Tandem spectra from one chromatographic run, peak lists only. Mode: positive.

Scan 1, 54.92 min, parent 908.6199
```
(322.3683 77);
(348.0792 46);
(472.5573 100);
(476.4689 54);
(521.5085 72);
(587.8420 52);
(848.8718 69);
(851.0624 76);
(890.8606 58);
(891.9813 86)
```

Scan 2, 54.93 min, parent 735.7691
```
(184.0732 100);
(185.0769 11);
(186.0775 6);
(368.3887 26);
(369.3921 24)
```

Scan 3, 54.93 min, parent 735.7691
```
(184.1349 100);
(185.1559 17);
(186.1536 7);
(350.3253 6);
(370.3109 29);
(390.4760 5);
(649.6422 8);
(677.8500 5);
(678.7780 6);
(718.9027 12)
```

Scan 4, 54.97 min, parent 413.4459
```
(157.1832 8);
(167.1862 10);
(212.2628 24);
(245.3022 18);
(255.1346 24);
(307.2744 7);
(369.8886 74);
(385.3328 8);
(394.6548 100);
(396.8531 37)
```

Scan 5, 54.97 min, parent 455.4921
```
(201.2321 12);
(203.1613 10);
(362.7953 8);
(380.4389 12);
(397.0110 11);
(397.6906 14);
(399.3014 45);
(412.8149 8);
(421.3155 8);
(438.5335 100)
```

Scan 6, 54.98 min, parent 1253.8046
```
(297.3257 100);
(496.5863 14);
(628.5968 13);
(694.5961 13);
(940.9534 27);
(1008.3828 22);
(1222.4493 19);
(1224.0544 16);
(1227.3201 13);
(1236.2546 29)
```

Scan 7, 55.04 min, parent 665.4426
```
(184.2043 10);
(524.8849 12);
(547.8741 13);
(608.5896 79);
(609.5909 100);
(629.8400 10);
(630.8442 14);
(646.7567 37);
(647.8452 46);
(648.8333 11)
```

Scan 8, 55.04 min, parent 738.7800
```
(120.9661 34);
(146.9818 48);
(164.0083 93);
(184.0734 35);
(533.4944 15);
(555.4775 12);
(575.5032 54);
(597.4853 100);
(679.4672 96);
(695.4609 38)
```

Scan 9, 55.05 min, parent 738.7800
```
(164.0802 3);
(555.6119 2);
(597.6868 34);
(615.6901 4);
(679.6506 100);
(680.8263 2);
(695.6733 55);
(720.7249 4)
```

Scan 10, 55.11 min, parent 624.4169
```
(184.0714 5);
(255.2337 9);
(260.2468 5);
(361.9071 4);
(455.1991 15);
(456.2010 28);
(495.1536 4);
(511.2596 20);
(512.2639 100);
(568.3264 29)
```

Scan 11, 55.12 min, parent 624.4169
```
(369.2581 2);
(512.4818 6);
(561.7900 4);
(564.4554 3);
(567.4408 19);
(568.4777 100);
(569.7736 4);
(605.7677 5);
(606.7748 19);
(607.6328 9)
```

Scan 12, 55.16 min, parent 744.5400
```
(184.1245 13);
(185.0597 4);
(601.7253 9);
(602.8185 15);
(603.7200 100)
```

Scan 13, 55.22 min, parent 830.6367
```
(184.1287 92);
(575.7433 37);
(644.9937 16);
(645.7695 100);
(647.8663 12);
(743.8478 16);
(771.0195 12);
(771.7499 97);
(772.8752 47);
(812.9596 36)
```

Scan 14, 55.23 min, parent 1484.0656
```
(184.0729 72);
(428.2080 5);
(601.5168 100);
(662.3411 5);
(1049.1824 4);
(1159.9449 6);
(1181.1095 5);
(1233.6075 6);
(1268.7922 6);
(1297.4886 11)
```

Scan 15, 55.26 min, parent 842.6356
```
(184.1841 15);
(587.7855 4);
(655.8929 3);
(656.7443 7);
(657.8108 100);
(755.9020 2);
(758.7693 2);
(784.0074 3);
(784.9047 59);
(824.7616 2)
```

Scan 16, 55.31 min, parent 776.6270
```
(97.1011 2);
(109.1010 3);
(184.0730 100);
(185.0766 25);
(186.0774 24);
(187.0809 4)
```

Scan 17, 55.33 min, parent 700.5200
```
(337.3995 12);
(364.4373 75);
(365.4267 100);
(366.4506 50);
(390.4445 10);
(391.4362 13);
(392.4385 8);
(559.8168 3);
(681.7811 23);
(682.7693 38)
```

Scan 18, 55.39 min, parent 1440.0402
```
(557.7394 3);
(601.7217 100);
(698.7639 28);
(718.8872 5);
(719.8225 11);
(720.8641 13);
(721.9140 6);
(741.9258 7);
(742.8116 76);
(965.0299 14)
```

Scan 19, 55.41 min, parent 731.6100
```
(184.0952 100);
(713.7856 17)
```

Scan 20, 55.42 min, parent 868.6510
```
(184.1013 63);
(307.2209 13);
(681.9003 13);
(683.1313 16);
(683.8000 86);
(808.9447 20);
(810.0378 28);
(810.9546 100);
(850.8525 66);
(851.7981 16)
```

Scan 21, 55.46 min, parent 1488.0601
```
(605.7728 27);
(698.7546 55);
(716.8565 76);
(718.7496 21);
(719.8972 18);
(730.8561 18);
(769.9395 22);
(772.8279 100);
(784.8671 24);
(1013.0607 22)
```

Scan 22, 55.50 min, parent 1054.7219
```
(550.7648 23);
(568.7714 100);
(729.5105 4);
(730.7795 22);
(892.1926 9);
(892.9264 43);
(1023.1859 2);
(1037.1522 5)
```

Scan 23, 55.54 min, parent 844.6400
```
(184.1467 41);
(185.0609 4);
(589.7897 7);
(603.7153 8);
(657.8431 10);
(658.8854 19);
(659.8455 100);
(785.9084 8);
(786.9500 8);
(826.8883 41)
```

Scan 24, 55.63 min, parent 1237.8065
```
(774.6085 34);
(830.9094 50);
(940.7742 100);
(941.8666 27);
(942.9872 31);
(995.7769 32);
(996.8701 26);
(1052.3293 28);
(1052.9822 32);
(1220.4806 31)
```

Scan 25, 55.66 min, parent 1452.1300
```
(716.8569 7);
(717.8586 9);
(718.8002 100);
(732.8984 11);
(734.7830 69);
(735.8138 10);
(748.8263 13);
(901.7515 5);
(917.8291 10);
(1393.5027 4)
```

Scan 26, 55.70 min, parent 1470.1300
```
(734.8618 89);
(735.8199 100);
(736.7924 21);
(748.8368 13);
(749.8376 15);
(750.8553 4);
(917.9116 5);
(918.9376 7);
(1410.4554 5);
(1411.5016 2)
```

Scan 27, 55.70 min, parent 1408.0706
```
(322.0215 6);
(353.0576 4);
(610.9329 5);
(692.9729 9);
(716.9344 33);
(719.0139 3);
(733.7625 6);
(734.9136 100);
(858.8374 6);
(1263.4645 5)
```

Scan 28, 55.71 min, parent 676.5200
```
(97.1012 4);
(184.0729 7);
(266.2842 8);
(267.2879 7);
(311.2578 67);
(312.2613 100);
(313.2644 60);
(364.2622 7);
(365.2639 15);
(366.2677 9)
```

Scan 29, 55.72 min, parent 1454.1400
```
(718.8413 92);
(719.8303 100);
(720.8146 26);
(733.8510 12);
(734.8252 63);
(735.8173 62);
(736.8220 16);
(748.8161 12);
(749.8474 15);
(918.9305 12)
```

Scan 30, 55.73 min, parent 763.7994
```
(120.9660 17);
(146.9819 17);
(164.0083 32);
(184.0732 100);
(185.0767 21);
(186.0778 11);
(601.5197 15);
(623.5002 35);
(705.4885 12);
(721.4758 10)
```

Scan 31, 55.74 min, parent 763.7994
```
(184.1028 13);
(384.8228 3);
(577.8191 5);
(578.7330 3);
(579.7929 33);
(623.7742 100);
(705.7930 67);
(721.6768 37);
(722.7097 6);
(746.8771 3)
```

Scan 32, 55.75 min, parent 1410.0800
```
(676.6966 33);
(692.8503 85);
(693.8546 34);
(716.8912 30);
(718.8810 38);
(733.0973 37);
(734.9714 53);
(736.9960 95);
(858.8313 85);
(859.8594 100)
```

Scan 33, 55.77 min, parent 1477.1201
```
(718.7680 11);
(734.8168 80);
(735.7902 26);
(742.8261 25);
(743.8281 29);
(744.7950 100);
(748.7834 14);
(758.8142 13);
(760.8266 6);
(917.8514 12)
```

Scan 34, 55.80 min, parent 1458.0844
```
(601.8224 26);
(716.8361 35);
(719.8630 49);
(721.0046 42);
(721.9026 26);
(734.8281 100);
(736.8934 34);
(737.8799 43);
(742.8369 39);
(784.0206 25)
```

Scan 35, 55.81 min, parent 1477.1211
```
(716.8718 11);
(718.9144 15);
(734.8159 100);
(735.8333 34);
(742.8417 97);
(743.8375 38);
(748.8514 17);
(756.8168 15);
(758.8331 11);
(760.8669 11)
```

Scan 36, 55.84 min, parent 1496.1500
```
(734.8337 81);
(735.8201 89);
(736.8104 17);
(748.8592 11);
(749.8377 14);
(760.8430 80);
(761.8234 100);
(762.7944 19);
(774.8524 13);
(775.8492 14)
```

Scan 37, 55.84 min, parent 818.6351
```
(184.1351 5);
(631.8478 10);
(632.8019 22);
(633.7571 100);
(634.7203 3);
(760.8655 9);
(800.8147 7)
```

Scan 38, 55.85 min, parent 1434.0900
```
(184.0731 100);
(278.9481 6);
(338.3292 6);
(439.1166 7);
(567.8496 7);
(657.8080 7);
(872.7814 6);
(1262.6874 11);
(1298.3727 13);
(1309.2954 9)
```

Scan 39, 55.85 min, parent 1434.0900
```
(692.9901 7);
(700.6123 6);
(716.8271 31);
(718.9270 64);
(734.7755 6);
(735.7538 6);
(742.9268 5);
(760.8666 100);
(901.0760 7);
(1080.1387 4)
```

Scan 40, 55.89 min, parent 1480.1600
```
(718.8351 88);
(719.8561 100);
(720.8499 16);
(734.8540 12);
(744.9066 13);
(745.9238 15);
(760.8815 55);
(761.8710 68);
(762.8847 14);
(775.9012 13)
```

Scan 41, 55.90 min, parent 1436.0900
```
(717.8445 6);
(718.7857 100);
(719.7646 5);
(732.8459 12);
(761.0186 5);
(761.8661 4);
(762.9031 9);
(858.8781 7);
(884.9197 12);
(901.9095 12)
```

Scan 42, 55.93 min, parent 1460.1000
```
(645.8439 6);
(718.8760 60);
(736.9390 9);
(742.8735 29);
(744.0404 10);
(744.9253 14);
(756.9935 9);
(760.8959 100);
(925.9430 9);
(1401.6100 12)
```

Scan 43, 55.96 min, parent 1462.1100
```
(104.1078 9);
(107.9534 7);
(184.0729 100);
(226.1801 7);
(307.9920 7);
(308.0656 49);
(309.0689 9);
(1268.5013 14);
(1297.1375 15);
(1297.4617 10)
```

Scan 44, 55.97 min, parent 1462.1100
```
(718.8136 43);
(719.9306 10);
(732.8823 9);
(743.8347 10);
(744.8752 28);
(760.8708 18);
(761.8372 19);
(762.8923 27);
(884.9231 100);
(885.9305 82)
```

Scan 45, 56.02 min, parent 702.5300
```
(123.1169 2);
(292.3028 2);
(293.3038 3);
(311.2578 65);
(312.2614 100);
(313.2643 50);
(340.2929 2);
(390.2755 6);
(391.2801 16);
(392.2834 9)
```

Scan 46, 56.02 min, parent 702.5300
```
(311.3752 17);
(312.3669 14);
(313.3709 8);
(390.3953 58);
(391.3981 100);
(392.3821 60);
(683.8707 8);
(684.7838 34);
(685.7886 2)
```

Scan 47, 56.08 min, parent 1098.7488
```
(594.9120 16);
(612.8038 100);
(773.8402 3);
(774.8696 23);
(936.4164 13);
(937.0519 32);
(1081.2476 5)
```

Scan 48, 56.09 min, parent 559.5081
```
(121.1328 4);
(135.1279 5);
(147.1342 4);
(151.1447 3);
(237.2447 8);
(287.3598 18);
(305.3350 100);
(523.7540 12);
(541.6605 83);
(542.6786 3)
```

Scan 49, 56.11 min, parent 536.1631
```
(149.0450 47);
(167.0555 18);
(221.0843 9);
(223.0637 10);
(281.0514 53);
(299.0620 100);
(341.0180 7);
(344.9766 21);
(359.0288 17);
(415.0368 44)
```

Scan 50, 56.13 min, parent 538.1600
```
(149.0449 83);
(167.0555 30);
(281.0514 45);
(283.0484 46);
(299.0618 83);
(300.0624 40);
(301.0589 100);
(346.9741 37);
(361.0261 22);
(417.0347 54)
```

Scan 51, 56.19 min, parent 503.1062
```
(149.0448 100);
(167.0554 37);
(221.0843 18);
(239.0946 12);
(281.0511 45);
(299.0615 79);
(326.9653 7);
(344.9761 55);
(359.0285 18);
(415.0366 16)
```

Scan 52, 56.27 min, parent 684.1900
```
(221.0839 12);
(264.2683 11);
(265.2717 10);
(266.2841 11);
(292.2998 85);
(293.3029 100);
(341.0176 14);
(355.0696 30);
(359.0285 37);
(429.0886 32)
```

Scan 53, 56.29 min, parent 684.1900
```
(341.1931 13);
(355.2259 24);
(429.2358 100);
(430.1417 6);
(552.8464 10);
(627.7720 16);
(628.6941 8);
(665.7634 18);
(666.7579 10);
(667.7230 6)
```

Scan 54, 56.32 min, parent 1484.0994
```
(553.8914 25);
(693.6407 25);
(719.7267 28);
(720.7734 39);
(722.1791 19);
(735.7698 25);
(760.8488 100);
(762.8214 22);
(783.5984 92);
(784.7661 49)
```

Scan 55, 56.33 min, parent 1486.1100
```
(718.7794 9);
(724.8125 8);
(760.9789 23);
(761.9230 22);
(762.9398 32);
(770.8308 11);
(786.8499 100);
(787.7905 10);
(1429.0947 6);
(1469.6572 7)
```

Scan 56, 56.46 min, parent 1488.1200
```
(700.8058 7);
(752.6136 8);
(762.0164 13);
(786.5338 19);
(788.0248 68);
(788.7010 30);
(884.9268 100);
(910.8987 47);
(911.8947 26);
(1057.9329 8)
```

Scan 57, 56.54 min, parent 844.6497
```
(184.1176 100);
(556.7201 4);
(626.7206 3);
(657.8224 4);
(659.7207 40);
(784.9436 7);
(785.7572 10);
(786.9452 48);
(787.5747 3);
(826.8969 8)
```

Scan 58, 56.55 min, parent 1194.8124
```
(563.4801 19);
(619.5660 18);
(675.6177 46);
(729.3950 62);
(731.6566 59);
(784.8186 29);
(785.5358 76);
(841.5260 100);
(897.0619 21);
(897.7261 43)
```

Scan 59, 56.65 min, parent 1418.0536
```
(364.4171 11);
(559.7932 4);
(577.7842 100);
(578.8400 2);
(682.6938 2);
(700.7441 47);
(718.7004 67);
(941.1179 13)
```

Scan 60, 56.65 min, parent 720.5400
```
(184.0732 100);
(185.0768 16);
(186.0777 6);
(577.5200 3);
(578.5186 4);
(579.5248 36)
```

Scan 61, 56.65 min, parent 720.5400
```
(184.2077 39);
(185.1504 7);
(186.2095 2);
(577.7604 17);
(578.7863 55);
(579.7587 100);
(580.3904 4)
```

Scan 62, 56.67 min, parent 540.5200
```
(522.6581 100);
(523.4019 13)
```

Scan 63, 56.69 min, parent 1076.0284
```
(498.5554 37);
(515.6226 20);
(734.8909 42);
(761.9227 62);
(763.0460 36);
(806.8506 30);
(807.6951 100);
(888.1982 16);
(973.2010 43);
(1035.1895 34)
```

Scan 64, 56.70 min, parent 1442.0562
```
(364.3789 21);
(577.6947 100);
(601.7794 61);
(700.8151 22);
(718.7671 69);
(724.0043 12);
(724.8252 90);
(742.7797 51);
(941.0656 22);
(965.0470 12)
```

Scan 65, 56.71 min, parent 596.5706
```
(476.2766 8);
(520.5080 17);
(538.7057 100);
(548.7139 7);
(553.0590 11);
(561.6706 15);
(578.1069 17);
(578.7431 30);
(579.7081 56);
(587.8591 5)
```

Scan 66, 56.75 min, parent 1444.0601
```
(577.7621 100);
(578.7590 25);
(579.7922 13);
(602.8628 10);
(718.7531 57);
(719.8010 10);
(720.6965 9);
(725.7817 21);
(726.7611 61);
(967.1597 10)
```

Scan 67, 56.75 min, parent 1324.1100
```
(538.7274 11);
(539.7596 2);
(541.0396 9);
(760.8522 7);
(786.8785 100);
(787.8961 42);
(788.8756 35);
(1138.0781 3);
(1139.4683 4);
(1290.3052 4)
```

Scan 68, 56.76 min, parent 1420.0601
```
(577.7203 62);
(578.7231 100);
(579.7130 57);
(700.7630 25);
(701.7642 36);
(702.7116 28);
(718.6863 42);
(719.7676 79);
(720.6964 34);
(943.1033 17)
```

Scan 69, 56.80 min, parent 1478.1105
```
(611.9888 5);
(692.8580 12);
(718.8440 22);
(745.2573 5);
(751.8731 5);
(752.8159 6);
(760.9135 100);
(761.8017 4);
(786.9822 6);
(800.8978 7)
```

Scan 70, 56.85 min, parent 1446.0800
```
(390.3831 23);
(577.7478 64);
(578.7004 100);
(579.7295 42);
(718.7834 34);
(719.7985 58);
(720.8111 31);
(726.7622 48);
(727.7533 59);
(728.8074 41)
```

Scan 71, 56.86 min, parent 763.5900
```
(184.1086 100);
(185.1299 38);
(186.0931 24)
```

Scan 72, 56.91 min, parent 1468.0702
```
(390.4296 29);
(577.6953 75);
(601.7465 7);
(627.6969 14);
(718.6605 44);
(732.8651 6);
(742.8452 7);
(750.7150 100);
(768.7880 18);
(967.0684 19)
```

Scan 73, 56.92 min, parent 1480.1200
```
(577.7643 40);
(693.8224 32);
(718.7576 72);
(719.7756 41);
(720.8424 36);
(760.8596 74);
(761.8976 100);
(763.0042 55);
(786.9188 20);
(787.9336 18)
```

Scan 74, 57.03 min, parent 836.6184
```
(184.1093 100);
(184.9377 8);
(656.9060 20);
(658.9675 3);
(674.8920 6);
(676.7549 3);
(704.7526 3);
(776.8269 11);
(777.7979 8);
(818.8600 7)
```

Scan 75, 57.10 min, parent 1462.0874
```
(577.7385 61);
(603.7391 100);
(718.6857 42);
(743.6188 3);
(744.7610 66);
(745.4897 3)
```

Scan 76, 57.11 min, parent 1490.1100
```
(603.7083 76);
(604.7098 100);
(605.7343 46);
(744.7607 47);
(745.7668 64);
(746.7863 29)
```

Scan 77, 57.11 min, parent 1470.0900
```
(337.3991 2);
(390.4222 14);
(585.6841 4);
(603.7480 100);
(604.7701 3);
(726.7492 52);
(743.9149 8);
(744.7926 64);
(993.1198 13)
```

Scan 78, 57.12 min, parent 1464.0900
```
(577.7462 49);
(578.7369 71);
(579.7551 33);
(603.7483 75);
(604.7639 100);
(605.7561 47);
(719.7785 45);
(744.7789 48);
(745.7783 70);
(746.7740 40)
```

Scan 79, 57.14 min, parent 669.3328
```
(340.0952 26);
(651.0580 12);
(652.3754 100)
```

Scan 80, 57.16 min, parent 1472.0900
```
(603.7677 72);
(604.7913 100);
(605.7749 51);
(726.6838 22);
(727.8470 40);
(728.8257 22);
(744.7264 42);
(745.7202 58);
(746.8201 33);
(995.2499 12)
```

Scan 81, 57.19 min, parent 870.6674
```
(477.6703 3);
(629.9543 6);
(685.9253 20);
(729.8240 3);
(745.9360 3);
(782.0208 3);
(810.9753 3);
(811.9703 6);
(812.9475 100);
(852.8931 8)
```

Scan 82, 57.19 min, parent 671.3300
```
(277.7121 6);
(340.3224 8);
(341.2452 4);
(342.1661 11);
(553.9098 2);
(651.8719 2);
(652.9880 9);
(654.3855 100)
```

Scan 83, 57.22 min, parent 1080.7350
```
(576.8275 83);
(594.8812 7);
(739.0988 7);
(757.0276 5);
(768.9390 3);
(901.0220 24);
(918.9539 21);
(955.1498 3);
(1063.0027 100);
(1063.7823 17)
```

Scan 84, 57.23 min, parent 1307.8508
```
(339.1509 58);
(522.4352 57);
(697.3491 48);
(786.8615 55);
(812.7986 99);
(943.0238 56);
(1015.9679 100);
(1017.1267 39);
(1103.1456 38);
(1289.5677 52)
```

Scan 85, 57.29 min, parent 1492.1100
```
(603.7352 39);
(604.7636 80);
(605.7524 100);
(606.7487 58);
(607.9012 12);
(744.6241 18);
(745.8334 69);
(746.8522 51);
(747.8430 41);
(748.8372 15)
```

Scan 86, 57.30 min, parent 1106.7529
```
(523.4373 28);
(566.7582 83);
(620.7474 100);
(659.7852 37);
(661.8753 27);
(780.8071 65);
(925.9822 80);
(944.2423 31);
(1075.2676 83);
(1089.3260 63)
```

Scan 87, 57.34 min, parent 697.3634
```
(566.8809 21);
(573.6664 25);
(580.9255 44);
(599.8318 22);
(634.9075 16);
(640.7859 27);
(641.6712 16);
(678.9434 54);
(679.8954 100);
(680.6666 18)
```

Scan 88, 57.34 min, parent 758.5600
```
(184.0811 100);
(184.7737 9);
(603.7393 34);
(616.7637 3);
(617.7381 11);
(700.7310 3)
```

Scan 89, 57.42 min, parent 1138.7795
```
(533.5498 30);
(534.6284 31);
(576.4935 47);
(652.9831 93);
(746.8267 29);
(750.9681 29);
(977.1117 79);
(998.4004 29);
(1000.4548 34);
(1121.2545 100)
```

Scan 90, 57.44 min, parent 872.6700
```
(184.2247 32);
(246.2124 19);
(617.8594 39);
(687.9072 100);
(786.8667 45);
(787.8478 77);
(814.0350 34);
(814.9393 91);
(854.8986 71);
(855.7847 22)
```

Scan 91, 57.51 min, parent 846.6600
```
(184.0770 100);
(184.7867 13);
(591.7761 2);
(659.8235 6);
(660.8346 10);
(661.7992 51);
(787.7983 4);
(788.8102 6);
(828.7909 20)
```

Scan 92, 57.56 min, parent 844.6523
```
(184.1774 3);
(505.5228 8);
(587.8982 4);
(588.7048 10);
(589.7173 25);
(657.8235 4);
(658.8928 9);
(659.7992 100);
(786.9434 15);
(826.9331 7)
```

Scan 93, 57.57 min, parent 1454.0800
```
(363.4164 11);
(364.3435 33);
(365.3673 16);
(719.8023 16);
(726.5838 47);
(727.7356 100);
(728.8295 36);
(734.6641 13);
(735.8259 13);
(951.1809 11)
```

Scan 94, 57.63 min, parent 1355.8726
```
(666.9380 19);
(786.8207 76);
(787.9288 100);
(788.9774 25);
(990.2889 5);
(991.0907 12);
(1065.1573 12);
(1135.0342 5);
(1152.9965 16);
(1338.4398 17)
```

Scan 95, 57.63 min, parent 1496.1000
```
(124.9996 10);
(135.8765 4);
(157.0286 4);
(184.0730 100);
(185.0770 10);
(905.3016 4);
(1191.2953 5);
(1262.5676 7);
(1262.9760 6);
(1298.1062 8)
```

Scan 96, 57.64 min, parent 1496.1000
```
(390.4188 11);
(603.7627 39);
(628.9642 9);
(629.8058 100);
(726.7627 34);
(744.8136 36);
(752.8087 32);
(769.7183 13);
(770.7969 74);
(993.1309 17)
```

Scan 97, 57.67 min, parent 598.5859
```
(352.7336 5);
(426.6716 15);
(477.8615 5);
(482.8049 7);
(514.7297 6);
(540.8250 16);
(542.6257 20);
(579.9556 7);
(580.7992 100);
(581.8167 11)
```

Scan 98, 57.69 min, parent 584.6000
```
(464.7275 7);
(468.6692 19);
(482.6645 21);
(496.6921 16);
(510.7401 19);
(524.7305 16);
(528.6517 7);
(538.7739 15);
(566.7817 100);
(567.7449 8)
```

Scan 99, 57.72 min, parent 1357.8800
```
(667.0317 21);
(711.0285 40);
(774.9668 100);
(788.2889 43);
(1067.0680 44);
(1155.7412 18);
(1169.3213 20);
(1184.3291 18);
(1299.4130 42);
(1340.2598 25)
```

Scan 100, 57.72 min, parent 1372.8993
```
(584.7513 22);
(786.7426 61);
(787.9717 89);
(789.0182 100);
(800.9690 28);
(805.1316 19);
(1283.7278 71);
(1339.5081 28);
(1355.3511 25);
(1364.2107 20)
```

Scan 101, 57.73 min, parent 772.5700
```
(184.1222 17);
(185.1107 3);
(629.7976 9);
(630.7966 19);
(631.7806 100);
(632.6906 2)
```

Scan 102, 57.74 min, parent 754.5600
```
(95.0856 11);
(146.9808 8);
(184.0722 15);
(293.3014 10);
(363.2893 56);
(364.2921 100);
(365.2964 64);
(390.2707 11);
(391.2801 22);
(392.2792 9)
```

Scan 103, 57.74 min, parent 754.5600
```
(389.8084 4);
(390.4825 64);
(391.4786 100);
(392.4573 58);
(393.2454 3);
(613.8165 4);
(695.8088 3);
(735.8792 4);
(736.8312 30);
(737.4543 2)
```

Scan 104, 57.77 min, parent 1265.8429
```
(340.3993 12);
(497.5181 28);
(544.5967 27);
(624.7065 41);
(630.8462 29);
(841.8706 35);
(883.8817 15);
(941.8196 15);
(975.0815 100);
(1096.9240 12)
```

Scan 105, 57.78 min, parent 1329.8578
```
(680.7320 31);
(720.8518 9);
(744.9684 21);
(745.8916 51);
(760.7289 9);
(761.8237 27);
(774.9380 12);
(791.4713 8);
(1039.1448 100);
(1312.4142 23)
```

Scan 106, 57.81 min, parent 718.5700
```
(184.1517 95);
(184.8062 13);
(478.5205 12);
(480.5774 3);
(577.7358 100);
(578.7774 3)
```

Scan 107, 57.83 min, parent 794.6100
```
(184.1084 49);
(184.8514 2);
(528.6075 7);
(614.7802 20);
(616.9192 3);
(632.8241 6);
(653.7314 100);
(751.7562 3)
```

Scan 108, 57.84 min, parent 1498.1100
```
(603.7849 69);
(604.7889 100);
(605.8090 46);
(630.8453 34);
(744.7449 55);
(745.8972 74);
(746.8184 38);
(752.7776 53);
(753.9043 75);
(754.9025 48)
```

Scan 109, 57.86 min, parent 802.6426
```
(184.1201 76);
(185.0479 14);
(499.3968 26);
(603.7429 16);
(617.8663 16);
(661.8574 30);
(741.7662 11);
(743.9141 18);
(744.7733 100);
(784.8480 36)
```

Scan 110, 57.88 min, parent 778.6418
```
(111.1173 2);
(121.1018 3);
(135.1172 3);
(164.0083 2);
(184.0732 100);
(185.0768 33);
(186.0775 29);
(187.0804 8);
(265.2515 5);
(603.5205 2)
```

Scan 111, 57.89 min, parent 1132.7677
```
(628.8701 82);
(630.9447 49);
(646.9173 82);
(791.1191 39);
(809.0305 44);
(971.0609 100);
(979.0780 34);
(992.0132 45);
(1013.9994 27);
(1115.3468 91)
```

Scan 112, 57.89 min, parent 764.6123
```
(184.1440 100);
(185.1697 6);
(186.1501 3);
(375.4425 14);
(388.4034 2);
(390.4127 57);
(404.3961 4);
(579.7261 4);
(623.7804 3);
(746.8048 12)
```

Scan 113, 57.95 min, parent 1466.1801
```
(720.8884 100);
(721.8582 98);
(722.8232 23);
(734.8742 13);
(735.8711 13);
(744.8798 62);
(745.8610 69);
(746.8616 24);
(759.8772 14);
(928.9446 12)
```

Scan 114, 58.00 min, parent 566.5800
```
(547.8119 11);
(548.8036 100);
(549.7310 69)
```

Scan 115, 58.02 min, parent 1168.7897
```
(339.3773 17);
(540.4865 22);
(603.7511 17);
(665.0939 29);
(683.0591 100);
(744.9879 22);
(844.9965 80);
(986.9956 18);
(1006.9390 60);
(1151.2117 55)
```

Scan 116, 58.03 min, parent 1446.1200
```
(364.4077 5);
(577.8927 5);
(628.7193 8);
(629.7316 100);
(676.7975 11);
(727.8657 4);
(769.9529 6);
(770.7678 88);
(838.9391 4);
(992.9985 14)
```

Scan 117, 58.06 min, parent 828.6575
```
(184.1274 31);
(587.7523 8);
(629.8168 10);
(643.7828 70);
(687.8239 21);
(707.7853 5);
(741.8243 5);
(769.8876 18);
(770.8169 100);
(810.8420 29)
```

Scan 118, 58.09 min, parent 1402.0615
```
(363.3499 12);
(364.3791 36);
(535.7086 11);
(585.6161 10);
(676.6799 39);
(708.7920 4);
(726.7625 100);
(898.9465 18);
(949.0396 15);
(1261.3492 4)
```

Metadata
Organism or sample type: Homo sapiens
Instrument: LTQ Orbitrap Velos
Time: 12 h
Method: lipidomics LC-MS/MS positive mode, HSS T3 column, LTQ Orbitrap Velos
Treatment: mock infection
Material: primary human airway epithelial cells
Project: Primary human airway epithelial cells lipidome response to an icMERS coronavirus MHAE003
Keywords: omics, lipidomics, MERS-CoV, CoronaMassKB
